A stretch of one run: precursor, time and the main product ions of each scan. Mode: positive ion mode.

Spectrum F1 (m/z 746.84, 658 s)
mz|Intensity
709.38|1000
710.38|288
711.37|118
226.95|58
693.34|54

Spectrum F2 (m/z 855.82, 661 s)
mz|Intensity
441.30|1000
442.30|183
430.92|141
438.51|138
362.93|129
443.31|120
447.90|91
853.53|86
583.87|68
226.96|61
651.87|59
311.16|55
838.85|55
799.71|53
566.88|52
632.73|51
174.96|49
179.18|49
316.16|49
351.17|49
806.19|49
379.92|48

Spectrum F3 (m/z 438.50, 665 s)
mz|Intensity
438.50|1000
371.16|71
285.30|42
372.17|42
321.87|35
214.25|30
320.87|30
301.18|28
185.15|27
388.87|26
436.29|25
397.17|24
301.00|23
329.19|23
370.26|23
291.83|22
438.77|22
284.29|21
372.96|21
438.38|21
216.93|20
303.92|20

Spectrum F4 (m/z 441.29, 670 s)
mz|Intensity
441.30|1000
438.50|331
439.51|250
158.97|28
438.77|25
441.16|19
404.90|19
306.90|18
439.60|18
264.90|18
270.98|17
315.15|17
439.41|17
397.21|16
243.30|15
407.22|15
439.18|15
253.87|15
422.42|14
177.01|14
307.89|13
371.16|13

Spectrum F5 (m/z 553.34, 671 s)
mz|Intensity
497.28|1000
498.29|277
550.63|85
441.21|84
551.56|77
551.63|77
553.61|77
515.29|76
254.28|65
282.34|63
441.08|61
499.30|60
553.37|60
460.27|59
353.91|56
451.51|54
344.11|53
158.97|50
283.32|50
430.91|50
483.24|50
173.10|49

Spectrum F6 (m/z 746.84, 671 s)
mz|Intensity
709.38|1000
710.38|307
711.38|132
693.35|48

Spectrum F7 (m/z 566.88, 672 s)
mz|Intensity
226.95|1000
362.93|948
430.91|645
158.96|374
294.94|273
530.52|122
159.97|120
515.25|107
464.52|103
534.34|103
169.17|99
250.99|97
256.29|97
532.36|97
429.26|95
362.84|93
566.52|93
528.50|91
501.01|87
282.32|85
295.94|85
441.21|85

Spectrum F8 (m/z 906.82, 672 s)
mz|Intensity
226.95|1000
634.88|218
635.88|199
494.57|184
430.92|171
158.96|143
362.93|129
702.86|129
567.89|121
770.85|98
200.95|83
498.90|80
608.91|75
227.96|73
320.86|69
352.80|67
566.89|67
703.85|66
841.25|66
441.30|65
498.97|65
549.24|65

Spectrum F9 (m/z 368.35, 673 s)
mz|Intensity
368.35|1000
326.34|642
282.32|517
368.43|160
309.34|126
327.34|116
283.32|111
308.34|87
252.88|77
324.33|74
225.00|72
280.33|66
301.18|65
284.99|64
320.86|63
315.14|59
366.23|58
185.89|54
298.32|51
114.10|49
184.89|48
325.33|48

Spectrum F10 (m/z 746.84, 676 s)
mz|Intensity
709.38|1000
710.39|333
711.38|123
693.35|39
746.84|34
694.35|26
653.32|25
226.95|21

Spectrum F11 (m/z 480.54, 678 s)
mz|Intensity
480.55|1000
441.30|382
477.48|78
345.01|66
367.28|66
480.26|66
441.38|65
230.93|62
480.34|61
440.31|56
226.95|54
478.50|54
480.62|53
478.24|52
426.41|50
442.25|50
461.61|50
443.31|49
442.30|46
282.31|38

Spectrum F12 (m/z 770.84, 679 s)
mz|Intensity
226.95|1000
498.90|866
430.91|692
566.89|563
362.93|357
634.87|348
158.96|295
431.92|179
499.91|148
90.98|93
770.86|93
473.07|86
702.85|86
338.92|84
432.92|73
203.03|72
227.96|72
633.02|72
708.76|72
360.95|66
685.25|66
451.38|62

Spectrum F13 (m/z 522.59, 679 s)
mz|Intensity
522.59|1000
520.59|93
320.86|90
270.28|87
458.34|86
368.40|85
522.67|77
489.84|73
254.28|71
226.94|67
345.24|67
158.98|63
390.85|63
102.09|59
522.50|59
184.98|56
352.89|56
482.78|56
273.26|55
270.33|54
434.89|54
437.49|54

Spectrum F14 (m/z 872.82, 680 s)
mz|Intensity
226.95|1000
362.93|321
430.91|293
158.97|208
634.87|137
632.81|113
833.29|113
566.89|111
702.86|102
770.84|95
805.74|89
455.32|87
200.96|78
366.91|78
597.85|76
870.67|76
399.31|75
600.87|75
361.00|73
228.95|71
254.28|71
494.55|71

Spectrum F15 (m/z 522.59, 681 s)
mz|Intensity
522.59|1000
184.89|204
270.28|162
226.95|154
520.58|146
456.84|106
388.87|93
144.99|85
384.19|85
482.31|80
282.33|75
298.32|75
443.30|75
182.89|74
478.54|74
133.07|71
268.30|71
284.29|71
479.27|71
522.83|71
368.87|69
459.37|69

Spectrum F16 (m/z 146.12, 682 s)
mz|Intensity
121.97|1000
146.12|956
131.96|878
103.96|804
123.96|454
133.96|439
105.95|368
100.11|225
72.47|98
118.13|93
119.06|93
105.93|83
89.05|81
132.08|69
145.79|69
45.98|66
132.96|61
122.97|52

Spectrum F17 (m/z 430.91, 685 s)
mz|Intensity
226.95|1000
158.96|276
428.24|104
184.89|103
362.93|98
431.21|70
227.95|65
263.24|61
428.34|59
428.20|58
431.29|56
159.96|55
295.09|52
431.16|52
431.26|52
252.87|48
429.33|46

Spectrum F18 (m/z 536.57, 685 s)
mz|Intensity
536.57|1000
441.30|150
480.26|119
193.87|104
284.30|104
533.83|97
534.57|90
520.54|87
536.74|84
369.55|82
536.45|77
158.97|73
368.39|72
268.30|70
533.54|70
219.10|68
264.12|68
366.90|67
383.81|63
337.32|61
434.90|61
492.55|61

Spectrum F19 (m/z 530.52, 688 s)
mz|Intensity
226.95|1000
530.53|459
158.97|285
294.95|256
430.91|167
414.80|118
488.48|113
200.95|111
488.37|104
530.45|97
472.38|88
498.90|88
75.53|86
398.34|86
268.96|84
432.92|84
466.98|84
528.50|81
528.55|81
185.15|79
463.77|79
474.23|79

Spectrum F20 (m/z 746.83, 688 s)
mz|Intensity
709.38|1000
710.38|302
746.85|252
226.95|195
694.35|180
744.84|123
693.37|121
711.40|113
430.93|106
743.72|93
743.84|79
158.97|77
692.81|76
679.71|72
709.48|72
90.98|69
447.90|69
625.14|68
566.89|65
638.78|65
592.83|63
609.83|63

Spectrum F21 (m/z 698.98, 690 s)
mz|Intensity
226.95|1000
430.92|370
566.89|274
362.92|196
311.29|183
158.96|118
698.99|75
674.79|55
327.91|53
430.41|51
567.89|50
242.93|49
336.07|49
456.84|49
698.66|48
278.19|47
651.85|47
293.31|46
431.83|46
627.79|46
227.96|44
498.91|44

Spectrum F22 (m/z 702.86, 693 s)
mz|Intensity
430.91|1000
226.95|862
362.93|296
566.89|295
158.96|233
498.90|190
702.87|104
431.91|95
363.93|78
77.86|66
228.96|56
567.89|56
634.88|56
281.13|55
434.96|55
293.97|54
373.25|52
702.91|51
280.10|50
294.86|48
223.35|47
659.26|47

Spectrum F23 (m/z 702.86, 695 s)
mz|Intensity
226.95|1000
430.92|967
566.89|361
498.90|331
634.87|219
362.93|216
158.97|182
431.92|149
227.96|88
294.94|84
699.48|66
432.92|62
569.37|59
364.93|54
702.67|54
499.13|53
147.12|52
635.12|51
228.96|49
617.37|49
328.23|48
700.65|48

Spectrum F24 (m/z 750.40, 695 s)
mz|Intensity
709.38|1000
710.38|360
711.39|286
746.85|143
712.39|126
693.35|121
226.95|102
695.35|60
747.84|51
362.92|50
122.98|47
494.58|46
523.23|43
276.46|42
702.85|42
77.38|40
684.42|40
437.17|39
747.89|39
456.88|37
694.35|37
717.00|37

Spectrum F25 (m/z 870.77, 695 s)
mz|Intensity
226.95|1000
158.97|256
498.90|242
430.91|240
867.54|211
634.87|188
362.93|182
702.86|180
566.89|156
294.94|148
151.15|117
151.56|113
297.00|107
430.54|107
833.30|107
256.99|100
150.67|92
839.73|92
349.96|90
864.83|90
268.97|88
867.62|88

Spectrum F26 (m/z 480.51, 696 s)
mz|Intensity
480.51|1000
256.26|192
441.30|107
257.27|59
284.29|58
228.26|40
164.40|37
229.23|37
435.57|36
296.99|36
340.36|36
480.44|36
102.09|35
439.18|33
478.52|33
393.07|32
165.79|31
298.30|31
345.26|31
480.25|31
409.42|30
284.64|28

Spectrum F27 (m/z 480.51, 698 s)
mz|Intensity
480.52|1000
441.30|82
284.29|41
228.23|40
256.26|33
229.24|29
478.50|24
257.26|23
480.18|19
349.96|19
174.94|18
102.10|17
242.28|16
107.97|15
129.06|15
326.34|15
477.49|15
477.87|14
368.39|14
220.88|13
340.37|13
236.81|13

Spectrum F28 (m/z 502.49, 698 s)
mz|Intensity
502.50|1000
500.52|223
226.95|181
228.96|147
184.89|125
252.88|102
158.96|100
502.34|88
499.27|73
294.95|70
227.96|69
352.37|68
502.60|68
368.35|60
280.27|59
177.01|50
177.08|50
500.18|50
302.03|49
380.41|49
502.44|49
295.94|47

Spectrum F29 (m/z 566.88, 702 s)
mz|Intensity
226.95|1000
430.91|787
362.93|750
158.97|251
294.94|238
431.91|178
363.93|174
566.62|130
564.61|101
498.91|65
165.95|54
510.56|54
78.78|51
432.93|51
226.80|49
504.89|49
229.46|48
284.30|48
295.94|48
159.97|47
283.32|47
525.83|47

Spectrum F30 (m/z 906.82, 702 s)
mz|Intensity
226.95|1000
362.92|397
566.89|273
634.87|189
906.82|156
430.91|147
294.94|133
702.86|121
158.96|118
770.85|115
229.69|104
838.85|102
704.88|92
296.95|79
227.96|78
531.74|70
693.34|70
581.28|69
673.52|69
494.57|67
363.93|66
431.94|66

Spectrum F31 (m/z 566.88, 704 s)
mz|Intensity
226.95|1000
430.92|836
362.93|820
294.94|292
158.97|232
363.94|174
566.63|114
364.93|101
431.91|100
564.61|83
498.91|66
510.55|66
502.50|65
432.92|64
522.56|63
310.31|62
566.58|60
227.95|59
371.16|58
566.89|58
230.93|56
295.94|56

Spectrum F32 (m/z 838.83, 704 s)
mz|Intensity
226.95|1000
430.92|375
566.89|208
634.88|201
362.93|200
702.87|168
498.91|142
158.96|132
704.87|102
770.86|101
838.55|75
187.33|71
619.98|63
226.88|60
436.20|60
432.92|56
294.94|55
315.35|52
838.84|52
838.48|49
90.98|46
184.89|46

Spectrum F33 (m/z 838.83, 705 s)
mz|Intensity
226.98|1000
566.95|396
430.96|361
362.97|344
702.95|318
634.95|189
770.95|150
158.98|129
294.97|114
227.98|72
703.95|71
304.23|61
431.97|60
838.63|57
260.97|56
771.94|54
567.96|53
831.15|48
838.94|48
363.96|47
498.96|45
162.07|44

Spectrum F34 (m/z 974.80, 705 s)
mz|Intensity
226.98|1000
362.97|412
494.62|373
294.98|312
838.94|269
702.95|253
770.94|208
495.63|151
430.96|150
296.01|121
566.95|118
498.95|116
227.98|100
921.44|96
158.98|94
363.12|89
771.04|89
334.96|87
748.84|86
592.93|84
206.90|80
426.18|80

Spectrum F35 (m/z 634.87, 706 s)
mz|Intensity
430.96|1000
362.97|898
226.98|743
158.98|278
498.95|266
566.95|162
363.97|110
634.49|86
294.98|79
569.43|63
538.68|62
320.89|56
536.64|51
634.98|51
352.93|50
430.88|50
482.58|50
566.47|50
345.20|49
502.56|46
144.47|45
362.39|45

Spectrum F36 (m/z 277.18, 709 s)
mz|Intensity
277.18|1000
277.14|207
254.06|139
275.17|86
275.13|77
277.09|76
255.03|60
203.97|58
212.02|57
263.24|52
276.96|46
214.05|43
256.06|38

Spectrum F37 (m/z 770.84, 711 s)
mz|Intensity
226.95|1000
566.89|631
498.90|567
362.93|520
430.91|495
158.96|460
634.87|200
431.91|154
294.94|131
702.86|113
567.90|104
227.96|85
770.86|82
499.91|74
227.43|68
147.11|67
766.73|63
430.77|62
703.87|61
242.93|56
421.89|56
374.93|55

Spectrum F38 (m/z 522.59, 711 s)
mz|Intensity
522.60|1000
320.88|144
388.85|142
520.58|108
226.95|104
522.40|99
256.31|84
317.91|84
462.51|69
463.20|68
268.29|66
419.24|65
252.88|64
397.91|62
216.92|61
217.94|60
282.32|60
184.89|57
270.28|57
226.26|56
304.21|56
95.53|54

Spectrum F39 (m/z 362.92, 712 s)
mz|Intensity
226.95|1000
158.97|791
159.97|104
363.24|89
275.18|86
90.98|63
227.96|63
252.89|63
362.70|63
158.71|62
262.03|61
219.86|58
263.13|57
227.03|53
361.36|52
47.57|50
361.00|50
205.09|49
361.15|48
159.38|46
363.19|46
228.58|45

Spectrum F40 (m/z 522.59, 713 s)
mz|Intensity
522.60|1000
334.10|131
270.32|129
480.52|120
388.86|107
242.26|97
268.29|91
320.86|88
226.96|84
492.56|82
266.29|81
520.58|81
478.51|79
468.52|77
253.88|75
254.25|75
369.80|73
489.79|73
519.31|73
519.58|73
198.22|72
441.28|72

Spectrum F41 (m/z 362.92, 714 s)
mz|Intensity
226.95|1000
158.97|465
360.32|109
227.96|94
363.25|94
156.99|71
90.76|68
90.98|65
209.90|65
320.14|62
294.13|54
363.18|49

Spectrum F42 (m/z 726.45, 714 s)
mz|Intensity
685.44|1000
686.44|450
687.44|119
688.45|23

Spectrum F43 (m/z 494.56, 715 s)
mz|Intensity
494.57|1000
226.95|103
362.92|31
270.32|19
242.27|16
430.92|13
494.28|11
492.55|11
158.96|11
494.79|9
294.93|9
359.17|8
491.14|8
318.79|7
473.31|7
137.13|7
241.26|7
490.80|7
494.25|7
258.96|7
418.41|6
490.30|6

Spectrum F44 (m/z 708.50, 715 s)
mz|Intensity
495.26|1000
708.51|562
663.45|463
551.33|415
496.27|318
664.46|300
439.21|297
607.39|199
226.95|185
608.40|176
440.21|160
552.33|148
705.47|95
665.46|90
663.37|70
497.27|69
227.96|68
432.90|61
610.39|58
251.08|56
366.99|56
439.15|56

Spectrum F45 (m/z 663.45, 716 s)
mz|Intensity
663.45|1000
495.27|646
226.95|449
383.14|439
439.20|427
496.27|342
607.40|286
362.93|199
158.97|184
551.32|174
430.92|168
609.39|168
311.29|143
384.14|143
510.56|141
324.16|112
320.87|106
219.92|103
440.21|101
357.15|95
363.19|95
456.84|95

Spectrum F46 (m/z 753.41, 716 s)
mz|Intensity
685.43|1000
686.44|464
711.38|401
709.38|368
710.38|268
753.42|215
226.95|178
687.44|141
712.39|81
726.47|73
243.95|64
693.35|63
694.35|58
707.01|58
320.85|56
416.84|55
709.51|53
713.39|53
494.52|48
186.12|47
346.25|47
425.87|45

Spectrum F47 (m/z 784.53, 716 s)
mz|Intensity
122.10|1000
685.43|617
686.43|295
226.95|255
551.32|187
123.09|174
687.45|171
118.12|153
430.91|149
515.89|144
242.92|140
447.91|126
456.28|119
663.46|106
423.26|104
495.27|103
770.86|103
200.95|99
107.14|97
124.09|97
424.26|97
685.51|92

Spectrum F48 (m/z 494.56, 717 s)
mz|Intensity
494.56|1000
226.95|124
362.92|50
158.96|41
472.82|20
242.28|19
256.28|18
379.91|17
289.79|15
284.30|15
492.44|15
293.35|15
430.92|15
50.07|14
217.92|14
243.25|14
453.77|14
270.32|14
494.65|14
489.18|14
298.30|13
492.63|13

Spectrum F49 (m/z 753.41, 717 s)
mz|Intensity
685.43|1000
686.44|479
711.37|222
753.42|163
710.38|144
709.38|141
687.44|113
226.95|77
712.37|72
694.35|45
749.50|45
751.52|40
362.93|37
524.79|37
430.91|37
190.93|36
414.77|36
419.25|36
685.33|35
685.99|35
726.45|33
254.04|33

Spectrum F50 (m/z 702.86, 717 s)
mz|Intensity
430.91|1000
226.95|788
158.96|408
362.93|289
566.89|203
498.90|165
294.94|118
663.45|116
227.95|112
432.91|106
686.44|105
685.43|99
439.19|95
672.95|88
363.93|85
673.42|71
702.86|69
159.98|67
571.95|67
687.55|67
514.36|61
345.16|60

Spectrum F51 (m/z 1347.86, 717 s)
mz|Intensity
685.43|1000
686.43|501
1347.87|145
687.44|116
703.44|60
226.95|55
688.45|42
430.91|32
726.46|30
465.20|25
702.42|24
703.40|24
648.13|22
1292.29|22
683.86|21
663.44|20
940.63|20
944.30|20
703.87|20
1097.94|20

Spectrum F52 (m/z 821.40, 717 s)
mz|Intensity
685.43|1000
686.44|544
226.95|346
687.44|282
158.96|161
161.11|158
498.90|117
702.84|104
430.92|85
629.87|83
163.13|79
227.96|78
317.11|70
727.46|70
162.11|65
162.14|64
488.62|61
157.10|60
239.13|59
376.87|59
483.94|59
158.15|57

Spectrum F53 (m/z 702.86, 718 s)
mz|Intensity
430.91|1000
226.95|755
158.96|399
362.93|366
498.90|292
566.89|218
439.21|211
235.13|150
495.26|139
227.95|136
634.89|124
567.89|117
663.46|85
686.48|78
289.10|67
431.92|67
583.87|66
702.87|66
160.96|64
378.49|63
437.18|63
699.85|63

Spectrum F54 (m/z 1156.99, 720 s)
mz|Intensity
494.57|1000
495.57|303
498.90|292
686.45|207
226.95|204
362.93|199
430.92|180
607.39|130
685.44|106
566.91|103
1157.01|103
496.36|99
608.40|88
1155.00|88
605.35|83
634.89|83
1152.80|79
158.96|78
796.64|74
592.83|73
244.93|71
496.59|71

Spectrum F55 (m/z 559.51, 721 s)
mz|Intensity
559.52|1000
559.38|186
352.90|90
216.92|53
226.95|51
362.92|49
556.35|49
522.28|47
218.92|42
326.88|38
353.80|38
284.90|37
310.34|37
436.88|35
556.51|34
525.33|33
516.51|33
502.87|32
487.23|31
557.52|30
274.26|30
518.44|30

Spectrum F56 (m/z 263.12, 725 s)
mz|Intensity
263.13|1000
261.13|705
190.99|159
263.16|136
263.19|108
105.36|106
219.85|94
74.48|70
204.89|68
154.98|66
260.99|65
215.49|63
159.12|61
261.02|61

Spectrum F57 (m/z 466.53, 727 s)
mz|Intensity
466.54|1000
158.96|69
226.95|64
242.29|30
430.91|23
375.21|21
400.22|18
436.48|17
463.45|16
226.25|15
254.28|15
256.00|15
375.82|15
463.57|15
466.72|15
243.94|15
427.03|15
463.31|15
464.65|14
386.14|14
246.61|14
297.11|14

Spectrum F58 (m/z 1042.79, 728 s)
mz|Intensity
226.95|1000
362.93|542
158.96|489
430.91|454
906.83|346
770.85|296
974.81|271
702.87|260
838.85|204
907.83|161
634.88|160
566.89|154
774.83|146
383.29|133
941.82|133
993.75|117
686.45|113
1042.80|113
1023.77|106
88.70|102
958.36|102
499.91|100

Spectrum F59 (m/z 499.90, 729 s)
mz|Intensity
226.95|1000
158.97|279
362.93|272
496.57|154
294.94|153
108.12|55
252.87|54
153.06|50
496.84|49
367.90|48
227.96|45
331.19|45
205.43|44
331.15|43
366.20|42
228.96|41
496.81|41
499.53|41
105.53|40
397.15|39
227.53|38
478.53|38

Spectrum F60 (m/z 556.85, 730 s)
mz|Intensity
557.09|1000
352.90|473
555.34|443
270.28|311
554.38|305
430.91|281
556.53|281
287.00|275
553.89|275
554.12|275
371.34|258
516.52|258
520.34|258
363.93|245
535.55|245
554.88|245
226.95|240
298.92|240
444.87|240
553.61|240
216.92|234
464.51|234

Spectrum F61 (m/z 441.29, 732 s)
mz|Intensity
441.30|1000
439.51|115
438.51|112
286.31|78
226.95|60
315.16|60
424.45|56
132.00|53
218.92|53
412.21|52
124.08|50
158.97|49
171.12|46
186.22|46
206.26|45
208.94|45
374.07|45
438.59|44
439.39|44
282.32|41
283.31|40
214.91|38

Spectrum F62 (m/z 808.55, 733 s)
mz|Intensity
146.12|1000
226.95|440
362.92|219
147.12|213
430.92|191
227.95|185
498.93|110
558.49|110
150.13|106
149.11|104
687.30|94
677.42|90
175.94|88
366.24|88
682.84|86
663.83|84
256.96|82
364.92|82
560.95|82
158.96|80
366.91|80
598.71|80

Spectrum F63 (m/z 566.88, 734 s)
mz|Intensity
226.95|1000
362.93|676
430.91|332
158.97|278
294.94|212
566.62|147
363.93|115
564.60|84
227.96|74
566.89|73
431.92|67
521.60|59
498.90|56
282.32|52
541.85|46
256.94|45
162.05|44
158.99|41
498.98|40
563.51|40
364.94|37
159.97|36

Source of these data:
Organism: Cyanobacteria
Acquired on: maXis
Study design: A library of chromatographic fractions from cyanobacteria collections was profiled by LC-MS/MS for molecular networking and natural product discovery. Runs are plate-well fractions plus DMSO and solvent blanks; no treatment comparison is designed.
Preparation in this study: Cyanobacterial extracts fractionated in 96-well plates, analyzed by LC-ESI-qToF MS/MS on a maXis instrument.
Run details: method: LC-ESI-qToF MS/MS, maXis
Project: Cyanobacteria
